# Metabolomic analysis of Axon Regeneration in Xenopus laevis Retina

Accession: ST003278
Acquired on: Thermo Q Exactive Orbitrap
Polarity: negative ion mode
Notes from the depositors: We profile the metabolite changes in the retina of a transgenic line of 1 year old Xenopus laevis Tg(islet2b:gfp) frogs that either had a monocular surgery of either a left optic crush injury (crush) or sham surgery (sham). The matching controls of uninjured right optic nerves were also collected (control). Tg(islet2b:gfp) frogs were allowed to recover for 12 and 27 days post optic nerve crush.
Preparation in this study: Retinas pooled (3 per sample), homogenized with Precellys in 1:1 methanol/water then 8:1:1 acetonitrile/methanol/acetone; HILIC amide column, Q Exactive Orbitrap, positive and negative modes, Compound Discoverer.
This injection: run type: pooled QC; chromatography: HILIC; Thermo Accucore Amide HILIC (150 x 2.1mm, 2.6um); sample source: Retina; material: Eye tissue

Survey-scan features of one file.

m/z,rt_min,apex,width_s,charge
255.8222,11.88,2.1e4,8,-
127.0003,11.88,2.0e4,4,-
188.9712,11.88,1.9e4,4,-
102.9557,11.88,1.7e4,4,-
184.8859,11.88,1.7e4,6,-
164.9265,11.88,1.5e4,5,-
136.8610,11.88,1.4e4,4,-
193.8151,11.88,1.3e4,15,-
92.9268,11.88,1.2e4,6,-
248.9606,11.88,1.2e4,6,-
258.9161,11.88,1.2e4,6,-
119.0339,11.88,1.1e4,16,-
186.8830,11.88,1.1e4,9,-
146.9377,11.88,1.0e4,6,-
155.8733,11.88,9.5e3,14,-
165.8358,11.88,9.3e3,7,-
182.8961,11.88,9.0e3,7,-
135.9700,11.88,8.8e3,14,-
208.9342,11.88,8.7e3,7,-
170.9435,11.88,8.7e3,7,-
191.8546,11.88,8.4e3,6,-
126.8800,11.88,8.3e3,6,-
189.9310,11.88,8.2e3,16,-
200.1189,11.88,7.8e3,4,-
381.1603,11.88,7.8e3,6,-
186.1031,11.88,7.7e3,12,-
170.8326,11.88,7.5e3,7,-
259.8164,11.88,7.4e3,7,-
94.9239,11.88,7.3e3,4,-
194.9882,11.88,6.8e3,9,-
148.0065,11.88,6.8e3,14,-
136.9088,11.88,6.6e3,5,-
248.8871,11.88,6.5e3,7,-
140.9118,11.88,6.4e3,5,-
119.9459,11.88,6.2e3,6,-
150.9407,11.88,6.2e3,4,-
138.8592,11.88,6.0e3,4,-
219.8551,11.88,6.0e3,15,-
188.8970,11.88,5.9e3,8,-
129.9748,11.88,5.7e3,6,-
242.9435,11.88,5.7e3,13,-
168.8355,11.88,5.6e3,5,-
140.9852,11.88,5.6e3,5,-
272.9318,11.88,5.5e3,6,-
128.8771,11.88,5.5e3,7,-
167.9310,11.88,5.5e3,7,-
198.8080,11.88,5.2e3,8,-
178.9424,11.88,5.2e3,6,-
203.9468,11.88,5.2e3,6,-
262.9764,11.88,5.2e3,9,-
174.8643,11.88,5.1e3,13,-
185.8651,11.88,5.1e3,6,-
154.8977,11.88,4.8e3,6,-
168.8747,11.88,4.7e3,6,-
232.9146,11.88,4.5e3,6,-
157.8717,11.88,4.4e3,4,-
202.9870,11.88,4.3e3,6,-
162.8338,11.89,4.7e3,9,-
82.9707,11.93,3.6e4,7,-
92.0058,11.93,2.7e4,7,-
102.9556,11.93,1.8e4,3,-
107.9927,11.93,1.1e4,7,-
344.9793,11.93,4.1e3,35,-
94.9893,11.95,7.5e3,7,-
259.8164,11.96,5.5e3,6,-
187.8605,11.98,5.5e4,5,-
189.8575,11.98,3.7e4,6,-
134.8651,11.98,3.6e4,5,-
188.9712,11.98,1.1e4,9,-
221.8522,11.98,6.4e3,14,-
214.1346,11.98,5.3e3,15,1
105.0182,12.09,7.7e4,3,-
80.9736,12.09,7.0e4,4,-
84.9499,12.09,4.9e4,4,-
132.8669,12.09,4.3e4,4,-
82.9707,12.09,2.6e4,3,-
92.0058,12.09,2.2e4,3,-
187.8604,12.09,2.1e4,4,-
158.8459,12.09,1.9e4,3,-
189.8575,12.09,1.7e4,3,-
180.9725,12.09,1.4e4,4,-
180.8990,12.09,9.8e3,4,-
172.8672,12.09,9.0e3,3,-
94.9893,12.09,6.9e3,6,-
89.0232,12.09,4.2e3,6,-
134.8637,12.14,1.3e4,4,-
134.8651,12.17,7.4e4,3,-
218.0933,12.17,7.2e4,4,1
189.8575,12.17,6.7e4,3,-
170.8702,12.17,5.6e4,4,-
136.8621,12.17,4.6e4,3,-
166.8325,12.17,4.1e4,4,-
204.9438,12.17,4.0e4,6,-
172.8672,12.17,4.0e4,5,-
92.0058,12.17,3.7e4,4,-
180.9725,12.17,3.6e4,3,-
128.9586,12.17,3.5e4,4,-
174.9554,12.17,3.1e4,5,-
163.8388,12.17,3.1e4,5,-
180.8990,12.17,2.6e4,5,-
